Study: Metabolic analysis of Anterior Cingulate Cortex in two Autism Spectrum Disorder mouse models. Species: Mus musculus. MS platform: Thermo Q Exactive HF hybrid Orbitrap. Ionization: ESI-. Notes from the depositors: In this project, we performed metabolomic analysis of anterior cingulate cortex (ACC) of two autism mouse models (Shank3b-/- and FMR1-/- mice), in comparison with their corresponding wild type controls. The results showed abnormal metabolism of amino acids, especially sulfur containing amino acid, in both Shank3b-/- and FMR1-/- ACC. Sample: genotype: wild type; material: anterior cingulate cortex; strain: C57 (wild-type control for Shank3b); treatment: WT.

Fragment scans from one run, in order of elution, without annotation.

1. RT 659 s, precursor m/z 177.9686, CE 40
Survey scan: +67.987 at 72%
{51.4901, 54}
{59.0140, 999}
{63.0796, 56}
{68.1803, 63}
{71.2885, 57}
{87.6910, 65}
{127.5417, 56}

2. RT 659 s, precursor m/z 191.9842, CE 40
{59.0140, 999}
{85.0883, 34}
{107.9272, 54}
{133.1514, 30}
{187.1830, 29}

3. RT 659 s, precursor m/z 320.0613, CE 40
{51.2099, 747}
{83.9261, 807}
{175.0193, 867}
{302.3047, 999}
{318.4320, 979}

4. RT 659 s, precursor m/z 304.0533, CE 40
{95.0529, 610}
{150.8158, 586}
{169.0744, 534}
{174.0255, 999}
{286.0430, 666}

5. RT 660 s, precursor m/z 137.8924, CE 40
{50.4247, 139}
{52.6866, 135}
{53.1925, 132}
{53.7115, 145}
{54.9396, 141}
{70.7100, 144}
{78.0174, 129}
{96.3892, 137}
{137.8921, 999}

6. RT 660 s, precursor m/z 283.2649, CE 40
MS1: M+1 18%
{283.1736, 6}
{283.1911, 6}
{283.2649, 999}
{283.3383, 9}

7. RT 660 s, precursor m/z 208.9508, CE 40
{59.0140, 108}
{80.8877, 91}
{107.9266, 117}
{178.9108, 999}
{208.9516, 272}

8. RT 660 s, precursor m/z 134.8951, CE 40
{68.0789, 5}
{99.9261, 53}
{117.9196, 6}
{134.8950, 999}

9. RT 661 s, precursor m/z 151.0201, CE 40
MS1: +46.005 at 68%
{118.8999, 135}
{129.9073, 89}
{131.0140, 999}
{132.0134, 387}
{136.0161, 184}

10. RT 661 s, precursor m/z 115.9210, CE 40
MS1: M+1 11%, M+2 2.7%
{99.9260, 406}
{100.9262, 12}
{115.9210, 999}

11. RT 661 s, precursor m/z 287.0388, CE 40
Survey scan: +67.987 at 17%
{59.8828, 294}
{68.2602, 297}
{69.5776, 300}
{78.5234, 302}
{80.3500, 267}
{83.0899, 305}
{102.4850, 372}
{142.9250, 999}
{287.0390, 651}

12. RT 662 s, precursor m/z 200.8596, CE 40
{59.0140, 29}
{99.9261, 999}
{100.9262, 35}
{200.8597, 680}

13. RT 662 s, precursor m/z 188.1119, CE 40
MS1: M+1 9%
{99.9263, 228}
{115.9211, 237}
{130.9452, 165}
{143.9336, 777}
{188.1126, 999}

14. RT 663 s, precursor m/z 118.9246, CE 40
{95.9833, 5}
{99.9260, 17}
{101.9244, 53}
{101.9308, 9}
{102.9301, 8}
{118.9246, 999}

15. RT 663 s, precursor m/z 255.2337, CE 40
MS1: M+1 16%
{63.8082, 10}
{255.2337, 999}

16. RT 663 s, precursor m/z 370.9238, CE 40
{54.0422, 216}
{59.0140, 999}
{174.9325, 217}
{193.9644, 254}
{235.9747, 213}
{277.7840, 238}

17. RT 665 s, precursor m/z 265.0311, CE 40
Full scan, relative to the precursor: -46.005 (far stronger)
{131.0140, 192}
{133.0095, 999}
{142.9261, 345}
{220.9034, 179}
{221.0239, 173}
{238.1397, 100}
{265.0306, 354}

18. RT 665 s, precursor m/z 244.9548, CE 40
{141.9283, 20}
{142.9253, 999}
{143.9258, 80}
{144.9244, 27}
{170.9371, 21}
{244.9557, 467}

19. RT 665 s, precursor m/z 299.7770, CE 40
{59.5155, 100}
{112.8625, 124}
{181.6942, 121}
{199.8519, 999}
{299.7764, 467}

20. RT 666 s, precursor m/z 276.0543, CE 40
{130.0179, 925}
{131.0141, 999}
{142.9255, 210}
{144.0334, 407}
{145.0298, 339}
{171.9697, 164}
{232.0467, 325}
{261.8615, 238}
{276.0557, 299}

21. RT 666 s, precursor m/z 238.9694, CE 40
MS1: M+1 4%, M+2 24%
{59.0141, 999}
{116.9289, 161}
{170.8466, 37}
{194.9072, 103}
{238.9699, 46}

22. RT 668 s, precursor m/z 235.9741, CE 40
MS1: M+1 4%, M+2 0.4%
{59.0140, 999}
{191.9846, 84}
{208.9508, 28}
{235.9739, 48}

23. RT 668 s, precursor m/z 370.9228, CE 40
{59.0139, 999}
{175.9148, 268}
{193.9631, 287}
{217.9337, 286}
{292.9012, 298}

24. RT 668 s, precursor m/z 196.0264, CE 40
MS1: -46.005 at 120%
{71.9830, 452}
{111.9184, 414}
{111.9273, 457}
{112.9128, 411}
{132.0132, 999}
{133.0092, 796}
{153.8747, 513}
{176.0200, 682}
{177.8956, 521}

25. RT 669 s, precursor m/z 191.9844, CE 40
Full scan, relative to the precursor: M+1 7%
{54.0802, 34}
{59.0140, 999}
{101.1363, 39}
{107.9262, 59}
{129.9046, 35}

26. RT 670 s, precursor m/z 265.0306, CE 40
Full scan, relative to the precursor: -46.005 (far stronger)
{56.9902, 89}
{73.0738, 92}
{101.1402, 106}
{131.0143, 176}
{133.0097, 999}
{140.0048, 102}
{142.9255, 331}
{221.0251, 172}
{225.0851, 91}
{247.0206, 161}
{265.0308, 251}

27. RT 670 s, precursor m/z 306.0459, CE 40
{131.0142, 298}
{174.0244, 999}
{175.0212, 814}
{288.0338, 988}
{302.2926, 341}

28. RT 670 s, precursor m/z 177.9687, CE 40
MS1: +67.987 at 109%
{59.0141, 999}
{59.9064, 57}
{86.2732, 61}
{91.9214, 64}

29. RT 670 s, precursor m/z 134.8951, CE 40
{99.9262, 54}
{117.9191, 9}
{134.8950, 999}

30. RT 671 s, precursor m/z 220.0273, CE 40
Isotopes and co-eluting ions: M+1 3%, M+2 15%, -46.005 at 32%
{54.9880, 23}
{72.8798, 22}
{87.0072, 30}
{88.0056, 34}
{89.0023, 84}
{117.9289, 42}
{118.9259, 35}
{143.9252, 90}
{175.9517, 35}
{176.0192, 29}
{202.0182, 31}
{202.8513, 37}
{220.0271, 999}

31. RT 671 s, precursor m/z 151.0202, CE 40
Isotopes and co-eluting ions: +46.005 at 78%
{80.9671, 122}
{118.9000, 149}
{131.0142, 999}
{132.0133, 399}
{136.0168, 292}

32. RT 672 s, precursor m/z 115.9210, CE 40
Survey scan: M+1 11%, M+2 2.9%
{99.9261, 405}
{100.9263, 13}
{115.9210, 999}

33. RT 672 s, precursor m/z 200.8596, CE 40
{59.0140, 32}
{99.9261, 999}
{100.9262, 33}
{200.8596, 679}

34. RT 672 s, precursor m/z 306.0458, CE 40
{52.9314, 373}
{75.0623, 425}
{142.9256, 999}
{147.0530, 427}
{177.0150, 403}
{199.0076, 393}
{253.9885, 433}

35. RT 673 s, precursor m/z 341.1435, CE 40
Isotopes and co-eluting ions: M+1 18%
{53.0120, 150}
{75.9745, 188}
{183.0133, 387}
{341.1456, 999}

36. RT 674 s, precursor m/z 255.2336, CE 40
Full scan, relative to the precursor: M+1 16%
{151.8715, 5}
{255.2337, 999}

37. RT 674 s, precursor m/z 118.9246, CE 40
{99.9260, 25}
{101.9242, 44}
{101.9307, 8}
{102.9301, 11}
{118.9246, 999}

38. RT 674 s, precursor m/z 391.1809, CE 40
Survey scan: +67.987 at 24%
{80.9658, 999}
{94.8767, 399}
{101.1372, 421}
{109.0668, 317}
{110.1290, 287}
{142.9250, 437}
{180.8764, 360}
{277.1224, 337}
{311.3377, 334}
{391.1796, 564}

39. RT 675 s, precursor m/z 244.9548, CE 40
{142.9253, 999}
{143.9258, 72}
{144.9245, 27}
{170.9369, 25}
{244.9554, 444}

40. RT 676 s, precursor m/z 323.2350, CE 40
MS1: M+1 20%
{101.1353, 321}
{104.9635, 280}
{142.9251, 951}
{278.9267, 427}
{305.2223, 358}
{323.2340, 999}

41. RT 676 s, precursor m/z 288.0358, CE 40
{69.7667, 243}
{70.4929, 240}
{72.4679, 226}
{80.5808, 275}
{142.9251, 306}
{168.6475, 230}
{279.7951, 243}
{288.0352, 999}

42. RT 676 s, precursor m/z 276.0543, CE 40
{81.0653, 194}
{124.1452, 150}
{129.9146, 174}
{130.0173, 910}
{131.0139, 999}
{142.9258, 298}
{143.9255, 235}
{145.0302, 426}
{197.0202, 150}
{232.0480, 287}
{261.0141, 147}
{276.0551, 586}

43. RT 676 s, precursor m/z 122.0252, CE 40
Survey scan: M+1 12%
{66.0350, 410}
{94.0303, 999}
{122.0249, 856}

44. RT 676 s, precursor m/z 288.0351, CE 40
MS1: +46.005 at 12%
{54.9193, 249}
{64.5443, 234}
{72.1241, 187}
{101.1100, 242}
{150.6877, 204}
{288.0370, 999}

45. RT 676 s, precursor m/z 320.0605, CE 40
{50.2979, 755}
{56.7319, 686}
{72.7636, 633}
{75.1309, 661}
{101.1395, 867}
{106.4303, 700}
{114.1781, 843}
{142.9253, 999}
{189.2309, 778}

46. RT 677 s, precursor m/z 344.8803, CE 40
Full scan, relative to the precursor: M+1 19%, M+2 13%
{52.5832, 148}
{58.7160, 126}
{68.8131, 128}
{142.9256, 999}
{267.5079, 143}
{344.8794, 365}

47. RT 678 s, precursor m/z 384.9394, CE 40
{59.0139, 999}
{202.1774, 272}
{288.6956, 255}
{382.3984, 293}

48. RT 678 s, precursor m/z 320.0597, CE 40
{59.0139, 451}
{102.0475, 360}
{128.1181, 403}
{132.0055, 360}
{143.1083, 999}
{265.2701, 408}

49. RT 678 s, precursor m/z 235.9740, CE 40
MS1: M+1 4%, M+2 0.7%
{59.0140, 999}
{191.9844, 86}
{208.9510, 27}
{235.9739, 47}

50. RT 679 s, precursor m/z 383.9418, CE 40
{59.0140, 999}
{74.8111, 183}
{134.4444, 207}
{222.2997, 258}
{235.9732, 367}
{273.1182, 226}

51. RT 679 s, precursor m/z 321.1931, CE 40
{64.9827, 151}
{76.9703, 419}
{101.1303, 187}
{141.9292, 279}
{142.9256, 187}
{189.0359, 166}
{272.7360, 161}
{303.1826, 395}
{321.1932, 999}

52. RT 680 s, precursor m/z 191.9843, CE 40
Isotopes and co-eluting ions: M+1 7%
{59.0140, 999}
{96.0436, 38}
{107.9268, 92}
{167.0462, 34}
{176.9209, 33}

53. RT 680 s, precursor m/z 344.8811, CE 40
{80.9222, 105}
{142.9254, 999}
{202.9711, 117}
{344.8799, 162}

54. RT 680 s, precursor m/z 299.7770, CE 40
{73.0631, 103}
{199.8518, 999}
{200.2180, 107}
{231.2611, 118}
{299.7772, 513}

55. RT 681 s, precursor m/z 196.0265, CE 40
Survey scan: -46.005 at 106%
{67.9093, 421}
{132.0135, 999}
{133.0093, 694}
{176.0204, 710}
{178.0170, 501}

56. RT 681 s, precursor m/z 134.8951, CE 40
{99.9262, 62}
{117.9189, 6}
{134.8950, 999}

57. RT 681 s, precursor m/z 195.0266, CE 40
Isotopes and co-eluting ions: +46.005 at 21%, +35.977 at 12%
{55.0547, 307}
{131.0143, 520}
{132.0132, 387}
{175.0208, 308}
{176.8960, 999}

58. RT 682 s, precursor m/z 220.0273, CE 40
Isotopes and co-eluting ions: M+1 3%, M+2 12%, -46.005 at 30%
{87.0064, 35}
{88.0060, 57}
{89.0023, 79}
{107.1339, 21}
{112.9724, 28}
{117.9286, 48}
{118.9248, 39}
{125.0518, 27}
{143.9252, 106}
{202.0168, 29}
{202.8524, 34}
{220.0271, 999}

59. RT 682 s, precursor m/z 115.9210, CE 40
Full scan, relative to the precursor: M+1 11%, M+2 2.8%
{99.9261, 406}
{100.9262, 12}
{115.9210, 999}

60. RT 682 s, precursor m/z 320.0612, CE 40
{50.6728, 641}
{57.2143, 630}
{71.2677, 609}
{71.9375, 843}
{142.9255, 999}
{149.0235, 719}
{194.6763, 752}
